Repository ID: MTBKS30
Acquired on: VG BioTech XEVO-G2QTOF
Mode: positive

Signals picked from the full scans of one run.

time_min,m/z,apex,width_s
5.72,526.274,7.3e2,4
5.72,299.165,5.9e2,3
5.72,1497.741,5.8e2,2
5.72,303.232,4.7e2,5
5.72,851.459,6.9e2,1
5.72,826.427,6.5e2,2
5.72,125.094,5.2e2,2
5.72,273.224,1.1e3,3
5.72,806.349,6.7e2,3
5.72,187.097,6.4e2,4
5.72,237.166,6.4e2,2
5.74,253.196,9.6e2,3
5.74,502.321,7.1e2,2
5.74,469.257,6.2e2,2
5.74,806.332,5.5e2,2
5.74,812.444,9.0e2,3
5.74,851.446,6.1e2,3
5.75,519.333,1.0e3,3
5.75,290.090,5.8e2,3
5.75,635.325,4.6e2,3
5.75,785.437,7.2e2,2
5.75,251.180,7.1e2,3
5.75,171.101,7.0e2,3
5.75,786.425,5.1e2,3
5.75,750.384,9.5e2,3
5.75,533.215,5.7e2,1
5.75,231.051,9.1e2,7
5.75,229.179,5.1e2,1
5.76,785.421,1.3e3,2
5.76,590.281,8.1e2,4
5.76,785.412,1.1e3,1
5.76,769.370,4.7e2,1
5.77,302.216,4.8e2,1
5.77,249.185,1.3e3,3
5.77,590.289,9.6e2,1
5.77,287.239,6.1e2,1
5.78,805.336,7.5e2,0
5.78,127.041,5.3e2,0
5.78,551.287,4.9e2,5
5.78,203.180,1.0e3,3
5.78,273.219,6.3e2,1
5.78,627.284,6.6e2,1
5.79,305.248,8.9e2,3
5.79,177.054,5.9e2,2
5.79,329.255,4.7e2,1
5.79,459.312,1.3e3,6
5.79,406.285,5.2e2,1
5.79,153.131,4.7e2,1
5.79,175.148,5.9e2,3
5.79,275.201,5.5e2,2
5.80,460.312,4.7e2,2
5.80,269.227,9.8e2,4
5.80,273.221,9.0e2,2
5.80,805.343,5.0e2,1
5.80,149.131,6.6e2,1
5.80,519.333,6.5e2,2
5.80,634.381,5.9e2,2
5.81,627.284,1.1e3,2
5.81,705.347,1.0e3,3
5.81,567.230,5.3e2,2
5.81,253.213,4.9e2,1
5.81,149.133,6.6e2,3
5.81,425.302,8.7e2,2
5.81,133.101,4.7e2,2
5.81,287.239,1.1e3,2
5.81,627.275,9.4e2,1
5.81,549.221,7.1e2,1
5.81,158.003,4.7e2,3
5.82,255.212,9.6e2,2
5.82,158.961,9.4e2,4
5.82,440.287,4.9e2,3
5.82,301.219,6.4e2,1
5.82,339.112,6.0e2,1
5.82,765.369,7.3e2,1
5.82,549.214,6.2e2,1
5.82,235.202,7.1e2,1
5.82,112.016,4.9e2,1
5.83,111.020,1.0e3,9
5.83,784.420,5.9e2,2
5.83,765.382,4.9e2,1
5.83,177.054,1.1e3,3
5.83,217.193,8.4e2,1
5.83,487.268,6.4e2,1
5.83,203.180,4.9e2,4
5.84,255.210,5.8e2,1
5.84,459.318,4.7e2,1
5.84,522.308,4.9e2,1
5.84,461.328,5.3e2,1
5.84,707.381,5.9e2,1
5.85,171.102,1.4e3,3
5.85,319.192,8.1e2,2
5.85,487.260,4.8e2,1
5.85,425.308,6.2e2,2
5.85,767.388,4.6e2,1
5.86,365.143,7.9e2,2
5.86,469.256,6.0e2,0
5.87,423.291,1.3e3,3
5.87,449.233,9.1e2,1
5.87,449.226,6.3e2,2
5.87,612.263,4.7e2,2
5.87,265.160,4.8e2,5
5.88,533.224,9.7e2,1
5.88,405.245,5.1e2,1
5.88,269.227,4.9e2,1
5.88,452.265,7.3e2,1
5.88,1035.493,6.0e2,1
5.89,569.244,6.9e2,1
5.89,1018.477,5.3e2,1
5.89,1098.441,5.0e2,1
5.89,612.286,7.7e2,3
5.89,534.200,5.1e2,1
5.89,534.215,6.7e2,2
5.89,999.476,7.0e2,1
5.89,1133.442,6.5e2,1
5.89,1116.434,4.9e2,2
5.89,1053.521,4.9e2,2
5.90,513.196,1.3e3,3
5.90,449.233,1.2e3,2
5.90,1017.467,1.2e3,2
5.90,1151.459,1.2e3,3
5.90,1036.477,7.2e2,2
5.90,1134.449,5.4e2,1
5.90,453.256,5.4e2,1
5.90,1152.442,4.8e2,1
5.90,1054.491,9.7e2,4
5.90,416.230,7.2e2,2
5.90,453.265,5.1e2,1
5.90,1097.435,8.5e2,2
5.90,1071.475,6.9e2,1
5.90,1098.425,5.7e2,2
5.90,1152.463,9.6e2,2
5.90,1073.506,4.8e2,4
5.91,1115.434,9.3e2,2
5.91,1053.488,1.3e3,4
5.91,450.241,5.1e2,2
5.91,1053.499,1.3e3,1
5.91,381.138,1.3e3,4
5.91,602.267,5.7e2,2
5.91,525.273,4.8e2,2
5.91,1071.500,1.2e3,3
5.91,301.179,7.8e2,2
5.91,1035.464,8.7e2,1
5.91,1071.523,6.7e2,1
5.91,514.203,4.9e2,1
5.92,470.262,1.0e3,3
5.92,1053.463,4.9e2,2
5.92,1035.481,8.5e2,4
5.92,1072.507,7.3e2,2
5.92,1172.470,5.1e2,2
5.92,1054.512,4.8e2,1
5.92,535.294,4.6e2,1
5.92,269.227,1.1e3,3
5.92,551.212,4.9e2,1
5.93,535.286,5.7e2,1
5.93,283.171,1.1e3,4
5.93,203.179,5.1e2,1
5.94,1090.509,9.0e2,1
5.94,1171.465,8.8e2,1
5.94,1170.491,9.9e2,1
5.94,452.256,5.4e2,1
5.95,203.180,4.8e2,3
5.95,381.132,4.9e2,1
5.95,533.217,7.3e2,1
5.96,453.257,5.3e2,1
5.96,301.217,5.2e2,4
5.96,532.195,5.2e2,1
5.97,532.209,6.5e2,1
5.97,177.055,6.0e2,3
5.97,283.172,5.0e2,1
5.98,423.292,5.0e2,1
5.98,451.256,7.0e2,1
5.99,549.223,5.6e2,1
6.00,259.206,7.6e2,3
6.00,112.018,5.1e2,4
6.00,442.302,5.8e2,1
6.00,423.293,5.3e2,1
6.01,485.244,4.7e2,1
6.01,439.285,5.1e2,2
6.01,710.389,5.0e2,1
6.01,709.373,1.1e3,1
6.02,567.222,7.3e2,1
6.02,710.402,5.4e2,1
6.02,567.230,9.1e2,1
6.02,709.399,6.9e2,1
6.02,442.305,5.9e2,1
6.03,709.382,1.4e3,3
6.03,609.265,4.7e2,0
6.03,269.227,8.6e2,4
6.03,299.169,5.6e2,2
6.04,520.296,5.4e2,2
6.04,287.237,6.8e2,3
6.05,749.378,1.0e3,3
6.05,423.291,9.3e2,2
6.05,211.133,5.7e2,2
6.05,548.326,4.8e2,1
6.05,749.360,4.6e2,1
6.05,301.217,5.9e2,4
6.06,287.238,7.6e2,1
6.08,423.289,5.3e2,1
6.08,533.223,5.0e2,2
